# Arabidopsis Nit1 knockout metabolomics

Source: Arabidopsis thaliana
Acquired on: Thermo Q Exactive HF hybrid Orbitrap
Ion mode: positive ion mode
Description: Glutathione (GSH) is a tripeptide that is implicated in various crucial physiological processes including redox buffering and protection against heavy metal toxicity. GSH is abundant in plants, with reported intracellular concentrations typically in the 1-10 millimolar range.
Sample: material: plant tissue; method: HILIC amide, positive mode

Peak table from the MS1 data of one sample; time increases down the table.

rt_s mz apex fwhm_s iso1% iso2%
442 375.092 5.0e6 3 15 2
442 413.048 3.2e6 4 13 -
442 279.111 2.9e6 8 12 -
442 267.111 1.7e6 7 - -
442 247.079 1.6e6 2 - -
442 492.148 7.5e6 3 18 7
442 380.078 6.2e6 3 14 10
443 181.058 5.0e6 3 6 -
443 160.097 1.6e6 3 - -
443 141.066 8.9e6 3 7 -
443 476.174 1.3e6 4 21 -
443 111.055 1.2e6 3 - -
444 284.090 5.7e6 5 11 6
444 123.067 4.2e6 3 6 5
444 215.102 2.8e6 3 11 -
444 379.083 1.8e6 3 - -
444 249.037 1.8e6 8 - -
444 244.079 1.5e6 8 - -
444 389.097 1.3e6 2 - -
444 291.167 1.3e6 9 - -
444 212.176 4.8e6 3 14 -
444 127.039 1.8e6 12 5 -
444 85.029 1.8e6 6 - -
444 237.085 1.7e6 3 - -
444 219.039 1.4e6 8 - -
444 246.020 1.4e6 3 - -
444 208.064 1.2e6 3 - -
445 74.097 3.8e6 6 - -
445 350.086 3.3e6 3 14 9
445 234.020 2.6e6 8 - -
445 359.085 2.4e6 3 12 -
445 242.043 2.0e6 5 11 -
445 149.063 1.2e6 6 - -
445 145.050 2.7e6 11 8 -
446 553.180 2.4e6 3 28 -
446 337.090 1.8e6 3 15 -
446 200.032 1.8e6 4 - -
446 84.045 1.2e6 37 - -
447 85.029 2.0e6 7 - -
447 134.081 1.4e6 6 - -
447 201.171 6.5e6 2 10 -
447 72.045 4.6e6 2 - -
447 198.097 4.5e6 11 - -
447 274.012 3.5e6 2 7 7
447 289.986 3.3e6 2 - -
447 236.057 2.5e6 2 - -
447 131.129 1.9e6 11 - -
447 259.133 1.2e6 2 - -
447 525.195 1.2e6 2 21 -
448 397.166 1.5e6 2 31 -
448 314.145 3.2e6 4 11 -
448 184.049 2.4e6 2 - -
448 349.090 2.2e6 2 - -
449 217.051 4.1e6 7 8 -
449 147.090 3.7e6 2 - -
449 430.148 2.7e6 2 18 29
449 86.060 1.8e6 3 - -
449 128.082 1.4e6 2 - -
449 527.984 1.9e6 2 19 29
449 334.180 1.6e6 2 16 -
449 268.116 1.2e6 2 - -
449 277.122 9.3e6 2 11 4
449 180.087 8.1e6 12 6 -
449 375.153 7.9e6 2 19 -
449 394.201 4.3e6 2 16 -
449 230.139 2.5e6 2 - -
449 332.134 2.1e6 2 16 -
449 512.010 1.2e6 2 - -
449 421.111 1.2e6 2 - -
450 219.134 9.2e6 2 9 -
450 490.028 8.3e6 3 13 17
450 158.081 6.2e6 3 8 -
450 398.229 6.0e6 2 23 -
450 240.127 5.6e6 3 11 -
450 142.069 5.2e6 3 7 -
450 410.071 4.3e6 3 13 13
450 245.150 3.4e6 3 14 -
450 286.150 3.4e6 5 11 -
450 115.087 3.2e6 1 - -
450 196.064 2.3e6 3 - -
450 96.081 2.1e6 3 - -
450 204.087 2.1e6 4 - -
450 335.160 2.1e6 2 18 -
450 97.089 2.0e6 3 - -
450 474.054 2.0e6 3 13 16
450 176.092 1.8e6 3 - -
450 310.129 1.7e6 2 - -
450 394.097 1.6e6 3 21 -
450 237.087 1.6e6 2 - -
450 149.063 1.6e6 3 - -
450 339.093 1.5e6 3 - -
450 284.062 1.5e6 2 - -
450 142.086 1.3e6 2 - -
450 162.022 1.2e6 5 - -
450 515.224 2.2e6 3 24 -
450 497.130 1.9e6 3 24 -
451 176.074 1.9e6 2 10 -
451 378.140 3.3e6 2 21 -
451 192.051 2.4e6 3 - -
451 315.134 2.2e6 2 26 -
451 472.200 1.4e6 2 - -
451 312.165 1.2e6 2 - -
451 220.064 3.4e6 2 11 -
451 148.097 3.0e6 5 - -
451 120.066 1.4e6 4 - -
452 553.180 5.8e6 4 28 9
452 399.069 4.3e6 2 15 6
452 537.206 2.3e6 4 - -
452 102.055 2.1e6 4 - -
452 569.151 1.6e6 2 - -
452 383.095 1.4e6 4 - -
452 213.124 1.4e6 4 - -
452 136.079 1.3e6 2 - -
452 133.110 1.2e6 2 - -
452 119.090 9.3e6 2 7 -
452 307.079 6.7e6 2 11 -
452 299.056 4.7e6 2 - -
452 333.059 2.9e6 2 - -
452 249.037 2.8e6 2 - -
452 146.165 2.0e6 2 - -
452 215.150 1.4e6 2 - -
452 799.340 1.3e6 3 59 -
453 182.081 7.8e6 3 10 -
453 250.015 5.8e6 2 - -
453 217.051 2.7e6 2 - -
453 203.223 1.8e6 2 - -
453 117.074 1.7e6 2 - -
453 233.063 1.0e7 2 7 -
453 291.105 6.2e6 2 10 -
453 329.138 4.4e6 2 - -
453 236.132 2.5e6 2 - -
453 312.129 2.4e6 2 - -
453 317.085 1.9e6 2 - -
453 321.037 1.4e6 2 - -
453 274.090 6.2e6 3 11 -
453 319.100 5.0e6 4 13 -
453 497.994 3.7e6 2 15 20
453 154.095 3.0e6 2 - -
453 258.114 1.4e6 2 - -
454 64.016 5.0e6 3 - -
454 226.952 8.3e6 2 - -
454 362.070 5.0e6 2 12 10
454 158.964 3.5e6 2 - -
455 236.072 4.3e6 4 9 -
455 324.010 2.1e6 2 - -
455 162.058 9.4e6 2 - -
455 160.035 8.7e6 2 6 -
455 550.008 4.0e6 2 14 12
455 184.040 1.9e6 5 - -
455 174.014 1.4e6 3 - -
455 242.985 1.3e6 3 - -
455 348.055 1.2e6 2 - -
455 187.113 8.7e6 3 6 -
455 221.003 5.3e6 5 9 -
455 177.156 4.4e6 2 - -
455 178.993 3.9e6 5 - -
455 468.004 3.4e6 5 17 9
455 195.024 2.3e6 3 - -
455 218.028 1.8e6 6 - -
455 382.076 1.4e6 6 - -
455 225.035 1.3e6 5 - -
456 64.016 6.4e6 4 - -
456 138.053 3.2e6 4 - -
456 200.018 1.8e6 3 - -
456 205.068 1.5e6 5 - -
457 72.081 5.8e6 4 - -
457 192.030 2.3e6 5 - -
457 693.071 2.4e6 3 - -
457 168.045 2.3e6 6 - -
457 275.067 2.3e6 3 - -
457 217.051 1.3e6 2 - -
457 317.121 1.2e6 5 - -
457 347.132 7.3e6 4 16 -
457 213.037 6.0e6 3 12 -
457 211.069 4.1e6 5 16 -
457 423.110 3.3e6 3 - -
457 154.168 2.7e6 3 - -
457 294.107 2.4e6 5 - -
457 446.022 2.2e6 6 - -
457 366.065 2.2e6 5 - -
457 128.053 2.0e6 5 - -
457 87.026 1.7e6 4 - -
457 575.101 1.6e6 3 - -
457 404.153 1.2e6 3 - -
458 344.084 5.9e6 5 15 9
458 276.003 4.7e6 5 - -
458 182.031 4.3e6 5 - -
458 342.176 3.6e6 5 - -
458 257.063 3.4e6 4 6 -
458 240.084 2.8e6 4 - -
458 130.032 2.6e6 5 - -
458 441.068 1.7e6 5 - -
458 297.106 1.4e6 3 - -
458 311.128 1.3e6 5 - -
458 153.158 8.1e6 2 - -
458 87.044 3.3e6 5 - -
458 118.032 3.0e6 5 - -
458 240.050 2.7e6 5 - -
458 190.071 1.8e6 4 - -
458 333.109 1.8e6 4 - -
458 182.082 1.6e6 4 - -
458 158.093 1.4e6 5 - -
458 105.074 1.2e6 4 - -
458 491.164 1.1e7 2 21 -
458 445.092 1.0e7 4 15 -
458 243.048 7.9e6 3 10 -
458 210.038 5.9e6 3 - -
458 170.048 5.1e6 4 - -
458 286.140 5.1e6 4 - -
458 315.122 5.1e6 3 13 -
458 148.059 3.8e6 42 - -
458 272.126 3.0e6 4 8 -
458 130.086 2.9e6 4 - -
458 319.129 2.7e6 3 19 -
458 86.060 2.6e6 5 - -
458 553.119 2.3e6 3 - -
458 342.104 2.2e6 2 - -
458 409.170 1.9e6 4 - -
458 189.087 1.8e6 4 - -
458 454.099 1.8e6 2 - -
458 424.040 1.4e6 5 - -
458 302.066 1.4e6 3 - -
458 164.020 1.3e6 6 - -
458 525.122 1.3e6 2 - -
458 199.022 1.2e6 3 - -
459 198.097 9.9e6 4 8 -
459 180.087 4.9e6 4 - -
459 130.050 4.3e6 5 17 -
459 114.037 3.4e6 6 - -
459 188.056 2.9e6 2 - -
459 238.092 2.0e6 3 - -
459 145.050 1.9e6 6 - -
459 148.043 1.8e6 6 - -
459 85.029 1.4e6 3 - -
459 280.085 1.2e6 3 - -
459 170.045 1.2e6 2 - -
459 414.104 3.8e6 4 - -
459 257.117 1.9e6 4 - -
459 250.015 8.3e6 5 - -
459 298.115 1.2e6 3 - -
460 346.096 2.7e6 3 - -
460 80.277 2.1e6 2 - -
460 444.115 1.6e6 2 - -
460 368.078 1.4e6 2 - -
460 80.279 1.3e6 2 - -
460 229.032 4.5e6 2 - -
460 175.140 3.0e6 2 - -
460 225.076 2.9e6 3 - -
460 66.115 2.3e6 2 - -
460 414.197 1.6e6 2 - -
461 218.103 8.5e6 3 7 -
461 101.060 5.9e6 3 - -
461 299.134 4.4e6 3 16 -
461 259.140 4.3e6 3 11 -
461 205.119 2.7e6 3 - -
461 189.124 1.9e6 2 - -
461 166.072 1.7e6 2 - -
461 83.049 1.7e6 3 - -
461 153.683 1.6e6 2 - -
461 152.637 1.6e6 2 - -
461 283.090 1.5e6 2 - -
461 245.006 1.4e6 1 - -
461 150.140 1.4e6 2 - -
461 150.870 1.3e6 2 - -
461 512.207 8.9e6 2 32 -
461 154.156 5.2e6 2 - -
461 137.081 3.9e6 3 - -
461 344.192 3.1e6 2 - -
461 68.130 2.8e6 2 - -
461 136.097 1.9e6 2 - -
461 224.077 1.6e6 2 - -
461 152.640 1.5e6 1 - -
461 164.092 1.4e6 3 - -
461 177.123 1.4e6 2 - -
461 144.102 1.4e6 2 - -
461 191.103 5.7e6 3 - -
461 187.037 5.5e6 2 - -
461 124.039 5.1e6 1 - -
461 74.097 4.0e6 9 - -
461 285.108 2.6e6 3 - -
461 159.077 2.6e6 3 - -
461 113.000 2.5e6 2 - -
461 690.225 1.7e6 2 40 -
462 491.164 1.0e7 3 25 6
462 507.138 7.3e6 2 25 7
462 161.038 2.6e6 2 - -
462 335.160 2.3e6 2 - -
462 514.240 1.9e6 2 - -
462 132.066 1.4e6 2 - -
462 356.171 1.2e6 2 - -
462 294.155 7.7e6 3 14 -
462 272.134 6.9e6 3 9 -
462 255.108 4.8e6 2 9 -
462 302.135 4.8e6 3 13 21
462 430.175 2.8e6 3 19 -
462 285.040 2.0e6 3 - -
462 164.055 1.6e6 2 - -
462 137.063 1.5e6 2 - -
462 434.112 1.4e6 3 23 -
462 300.166 3.3e6 3 12 -
462 475.190 2.5e6 2 26 -
462 143.082 2.1e6 3 - -
462 315.099 1.5e6 2 - -
463 217.090 1.1e7 1 - -
463 305.142 9.5e6 2 14 -
463 261.116 8.8e6 1 8 -
463 175.108 5.9e6 2 8 -
463 391.124 5.2e6 2 20 -
463 228.171 3.9e6 3 12 -
463 219.134 3.6e6 3 - -
463 210.097 3.3e6 3 10 13
463 399.188 3.0e6 2 13 -
463 193.071 2.4e6 3 - -
463 190.108 2.3e6 3 - -
463 518.191 2.1e6 2 - -
463 263.074 1.9e6 2 - -
463 97.029 1.7e6 3 - -
463 157.050 1.6e6 3 - -
463 351.156 1.6e6 2 - -
463 352.223 1.4e6 3 - -
463 331.073 1.3e6 2 - -
463 299.125 1.3e6 3 - -
463 178.108 1.2e6 8 - -
463 692.204 1.2e6 3 32 -
463 333.116 6.1e6 3 15 -
463 349.090 4.9e6 3 - -
463 213.124 3.0e6 7 - -
463 317.142 1.4e6 2 - -
463 345.016 1.4e6 6 - -
463 388.182 1.3e6 3 36 -
463 176.128 1.2e6 7 - -
464 146.081 6.2e6 3 8 -
464 328.161 5.2e6 4 13 -
464 286.033 6.1e6 2 10 7
464 270.059 3.5e6 2 11 -
464 248.077 1.3e6 2 - -
464 100.076 7.3e6 7 - -
464 98.060 5.2e6 3 9 -
464 194.103 5.1e6 5 9 -
464 144.066 2.7e6 2 - -
464 141.066 2.6e6 3 - -
464 242.102 2.6e6 2 - -
464 115.087 1.8e6 3 - -
464 118.065 1.8e6 15 - -
464 381.151 1.3e6 2 - -
464 293.135 1.2e6 2 - -
465 512.207 5.5e6 3 25 -
465 505.227 5.4e6 2 26 -
465 483.245 3.1e6 2 23 -
465 444.223 3.0e6 3 23 -
465 521.201 2.8e6 3 23 -
465 243.038 2.4e6 3 - -
465 227.064 2.0e6 3 - -
465 262.038 1.5e6 3 - -
465 188.092 1.4e6 3 - -
465 231.098 1.2e6 14 - -
465 98.060 6.6e6 2 7 -
465 205.082 3.1e6 3 10 -
466 337.140 2.5e6 3 21 -
466 240.171 1.1e7 3 11 -
466 352.148 9.6e6 2 12 7
466 190.144 5.2e6 7 11 -
466 363.167 3.7e6 3 19 -
466 365.087 2.6e6 3 12 -
466 174.088 2.3e6 10 10 -
466 310.078 2.1e6 3 11 -
466 558.219 2.0e6 2 19 -
466 266.052 1.8e6 3 - -
466 360.133 1.7e6 4 - -
466 381.062 1.4e6 3 13 -
466 252.108 1.2e6 5 - -
467 103.039 2.1e6 3 - -
467 240.027 1.9e6 3 - -
467 162.113 3.5e6 3 8 -
467 202.071 2.5e6 3 12 -
467 554.128 1.8e6 2 33 -
467 257.054 1.3e6 2 - -
467 354.119 1.3e6 3 - -
467 81.045 2.4e6 3 - -
467 114.055 2.4e6 3 - -
467 219.098 1.8e6 3 - -
467 244.129 1.3e6 3 - -
468 231.171 5.2e6 3 11 -
468 176.056 4.4e6 2 - -
468 214.012 2.6e6 2 - -
468 198.037 1.7e6 2 - -
468 296.077 1.2e6 2 - -
468 132.066 7.8e6 3 6 -
468 100.076 7.6e6 4 - -
468 460.193 2.3e6 3 19 -
468 143.082 1.9e6 3 - -
469 294.101 5.7e6 2 11 -
469 252.090 2.1e6 2 - -
469 445.157 8.1e6 3 17 4
469 259.140 6.8e6 7 10 -
469 187.108 4.3e6 3 - -
469 129.066 3.1e6 2 - -
469 207.080 2.5e6 3 - -
469 149.092 1.9e6 4 - -
469 280.067 1.9e6 2 - -
